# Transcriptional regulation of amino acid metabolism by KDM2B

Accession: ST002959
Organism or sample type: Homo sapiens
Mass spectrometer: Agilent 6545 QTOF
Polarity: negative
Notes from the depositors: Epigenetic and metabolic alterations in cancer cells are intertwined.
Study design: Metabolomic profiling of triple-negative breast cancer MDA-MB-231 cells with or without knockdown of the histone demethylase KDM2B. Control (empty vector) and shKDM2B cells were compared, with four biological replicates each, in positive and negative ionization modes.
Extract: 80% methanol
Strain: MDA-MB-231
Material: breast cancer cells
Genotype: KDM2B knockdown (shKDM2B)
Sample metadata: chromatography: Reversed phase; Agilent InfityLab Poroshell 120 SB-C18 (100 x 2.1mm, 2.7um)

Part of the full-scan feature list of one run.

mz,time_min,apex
212.873,20.47,7.6e4
201.844,20.49,4.2e4
177.912,20.51,9.9e4
159.851,20.51,5.6e4
157.854,20.51,5.4e4
118.898,20.52,1.3e5
222.902,20.52,5.2e4
134.893,20.53,1.2e5
223.899,20.53,1.6e5
120.895,20.54,4.5e4
178.977,20.55,3.8e4
204.944,20.58,6.0e4
153.867,20.63,4.5e4
215.868,20.66,2.5e5
219.931,20.70,1.8e5
92.919,20.70,5.5e4
178.977,20.71,3.7e4
92.928,20.87,4.9e4
157.862,20.90,4.0e4
196.940,21.02,3.7e4
157.862,21.07,3.7e4
134.864,21.11,1.1e5
132.867,21.18,1.7e5
604.905,21.22,4.3e4
231.931,21.33,2.7e5
227.894,21.42,6.6e4
233.931,21.46,9.8e4
511.791,21.81,4.5e4
285.908,21.83,5.1e4
348.859,21.83,4.0e4
225.897,21.84,2.1e5
251.938,21.84,4.2e4
236.929,21.88,5.4e4
173.025,21.90,3.6e4
163.041,22.12,4.5e4
103.039,22.13,6.5e4
173.045,22.15,3.6e4
170.940,22.16,3.5e4
163.005,22.23,4.6e4
163.005,22.79,4.2e4
162.985,23.03,5.5e4
162.985,23.29,5.0e4
162.985,23.50,5.7e4
162.985,23.99,6.0e4
165.020,24.71,6.7e4
162.985,24.78,5.9e4
165.020,24.91,7.3e4
163.005,24.92,4.9e4
162.985,24.92,5.5e4
162.985,25.22,5.6e4
162.985,25.41,5.5e4
163.005,25.56,4.6e4
164.926,25.69,7.0e4
165.020,25.82,6.6e4
164.926,25.87,6.4e4
170.940,25.90,3.5e4
170.870,25.95,3.4e4
164.926,25.97,6.7e4
165.020,26.09,7.5e4
163.005,26.15,4.9e4
165.020,26.54,6.4e4
165.020,26.89,6.7e4
165.020,27.10,6.7e4
164.926,27.24,6.6e4
165.020,27.35,7.4e4
164.926,27.38,6.8e4
165.020,27.47,7.4e4
170.870,27.57,3.6e4
151.021,27.59,3.8e4
162.985,27.74,5.9e4
164.926,27.94,7.3e4
142.995,28.09,3.8e4
163.005,28.19,4.8e4
151.021,28.43,3.9e4
165.020,28.47,6.9e4
162.985,28.50,5.5e4
164.926,28.53,6.8e4
164.926,28.59,6.4e4
163.005,28.61,4.4e4
162.985,28.69,5.6e4
165.020,28.94,6.1e4
164.926,29.00,6.6e4
165.020,29.09,6.2e4
151.021,29.14,3.5e4
164.926,29.27,6.7e4
165.020,29.32,6.7e4
162.985,29.32,6.1e4
165.020,29.64,6.5e4
164.926,29.68,6.6e4
162.985,29.68,5.3e4
165.020,29.76,6.7e4
164.926,29.91,6.5e4
